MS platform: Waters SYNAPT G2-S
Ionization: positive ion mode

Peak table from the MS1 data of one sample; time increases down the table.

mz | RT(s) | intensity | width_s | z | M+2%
239.994 | 76 | 9.8e3 | 12 | - | -
180.088 | 76 | 6.9e3 | 29 | - | -
333.140 | 76 | 6.4e3 | 38 | - | -
364.064 | 76 | 6.4e3 | 29 | - | -
404.174 | 76 | 6.3e3 | 17 | - | -
670.251 | 76 | 5.0e3 | 17 | - | -
198.968 | 76 | 4.8e3 | 12 | - | -
717.113 | 76 | 4.7e3 | 33 | - | -
428.035 | 76 | 4.5e3 | 55 | - | -
118.065 | 76 | 4.1e3 | 22 | - | -
167.092 | 76 | 4.0e3 | 29 | - | -
718.100 | 76 | 3.9e3 | 17 | - | -
630.070 | 76 | 3.8e3 | 26 | - | -
406.144 | 76 | 3.7e3 | 29 | - | -
149.060 | 76 | 3.5e3 | 22 | - | -
292.117 | 76 | 3.4e3 | 26 | - | -
131.050 | 76 | 3.2e3 | 26 | - | -
524.056 | 76 | 3.1e3 | 46 | - | -
711.125 | 76 | 2.2e3 | 17 | - | -
542.065 | 76 | 2.1e3 | 38 | - | -
119.073 | 76 | 2.1e3 | 17 | - | -
393.097 | 76 | 2.0e3 | 29 | - | -
135.031 | 76 | 1.9e3 | 22 | - | -
510.122 | 76 | 1.8e3 | 22 | - | -
103.956 | 76 | 1.8e3 | 17 | - | -
744.079 | 76 | 1.8e3 | 24 | - | -
121.065 | 76 | 1.7e3 | 24 | - | -
226.024 | 76 | 1.6e3 | 26 | - | -
205.126 | 76 | 1.5e3 | 29 | - | -
203.139 | 76 | 1.4e3 | 17 | - | -
589.043 | 76 | 1.3e3 | 29 | - | -
123.044 | 81 | 8.8e3 | 29 | - | -
210.050 | 81 | 8.7e3 | 29 | - | -
393.018 | 81 | 4.8e3 | 33 | - | -
234.998 | 81 | 4.6e3 | 42 | - | -
350.120 | 81 | 4.2e3 | 33 | - | -
175.008 | 81 | 3.5e3 | 21 | - | -
401.988 | 81 | 3.1e3 | 22 | - | -
408.028 | 81 | 3.0e3 | 33 | - | -
169.036 | 81 | 2.9e3 | 26 | - | -
